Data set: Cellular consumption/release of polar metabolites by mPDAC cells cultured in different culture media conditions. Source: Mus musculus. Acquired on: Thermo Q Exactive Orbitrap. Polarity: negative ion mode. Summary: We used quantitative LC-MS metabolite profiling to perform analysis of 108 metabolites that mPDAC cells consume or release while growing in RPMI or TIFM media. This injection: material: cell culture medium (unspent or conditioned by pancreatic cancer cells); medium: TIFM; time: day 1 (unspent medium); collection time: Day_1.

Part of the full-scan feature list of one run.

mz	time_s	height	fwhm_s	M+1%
282.036	498	9.7e4	24	-
495.118	498	9.1e4	9	-
133.993	498	6.4e4	7	-
398.134	498	5.4e4	20	-
94.972	498	5.1e4	13	-
163.987	498	3.9e4	8	-
328.166	498	3.8e4	6	-
122.977	498	3.5e4	6	-
271.335	498	3.4e4	5	-
226.076	498	2.4e4	7	-
191.021	499	2.1e5	22	-
502.107	499	6.6e4	11	-
238.130	499	6.1e4	26	-
384.166	499	5.4e4	8	-
242.105	499	5.4e4	53	-
137.988	499	5.3e4	20	-
256.238	499	2.6e4	27	-
230.988	500	2.0e5	101	-
286.973	500	4.6e4	11	-
195.908	501	1.6e5	33	-
105.937	501	5.6e4	32	-
415.014	501	5.2e4	15	-
511.998	501	4.3e4	15	-
164.037	501	3.1e4	14	-
388.001	501	2.7e4	6	-
297.155	501	2.3e4	27	-
130.052	501	2.3e4	7	-
416.010	502	2.1e5	14	20
354.035	502	1.3e5	13	-
276.014	502	1.3e5	14	-
304.984	502	8.4e4	11	-
294.024	502	5.4e4	17	-
208.995	502	3.8e4	8	-
137.941	502	3.0e4	5	-
157.083	502	2.8e4	8	-
277.014	502	2.5e4	6	-
401.046	502	2.0e4	8	-
278.987	504	7.8e4	12	-
127.949	504	2.1e4	23	-
302.675	505	2.8e4	14	-
432.012	505	2.2e4	11	-
149.996	505	2.1e4	42	-
106.004	505	2.0e4	25	-
196.905	506	5.8e4	44	-
493.988	506	3.9e4	14	-
215.058	506	3.1e4	14	-
637.961	507	2.9e4	15	-
225.001	507	2.8e4	12	-
302.003	507	2.7e4	24	-
101.025	508	1.7e5	14	-
141.018	508	3.8e4	11	-
159.490	508	3.6e4	10	-
160.099	508	2.8e4	10	-
187.063	508	2.7e4	20	-
343.067	508	2.4e4	27	-
123.990	508	2.4e4	37	-
411.093	510	9.8e4	27	-
185.008	510	3.8e4	13	-
349.727	510	2.4e4	14	-
102.857	510	2.2e4	7	-
87.978	510	2.2e4	10	-
73.030	510	2.1e4	15	-
211.051	511	6.4e4	15	-
423.934	511	3.9e4	7	-
172.966	511	3.5e4	19	-
94.993	511	2.2e4	18	-
668.143	511	2.0e4	13	-
362.061	512	2.9e4	23	-
186.108	512	2.7e4	10	-
136.937	512	2.6e4	12	-
188.114	512	2.5e4	10	-
136.045	513	5.1e4	12	-
361.010	514	4.2e4	14	-
237.952	514	4.1e4	31	-
434.031	514	3.4e4	13	-
115.004	514	3.1e4	14	-
113.025	514	3.0e4	18	-
182.094	514	2.6e4	7	-
179.058	516	6.1e4	19	-
192.913	516	5.4e4	37	-
137.988	516	5.2e4	17	-
273.885	516	4.4e4	33	-
94.990	516	3.8e4	13	-
156.945	516	3.7e4	27	-
175.063	516	3.1e4	29	-
242.054	516	2.6e4	13	-
277.967	517	6.4e4	29	-
184.090	517	6.3e4	8	-
356.053	517	5.3e4	11	-
120.058	517	3.6e4	13	-
344.130	517	3.2e4	14	-
135.031	518	1.9e5	11	-
350.864	518	4.8e4	24	-
286.061	518	4.6e4	13	-
326.144	518	3.5e4	16	-
115.922	518	2.6e4	24	-
499.153	518	2.2e4	21	-
313.011	519	7.2e4	11	-
312.901	519	5.5e4	24	-
143.036	519	4.1e4	17	-
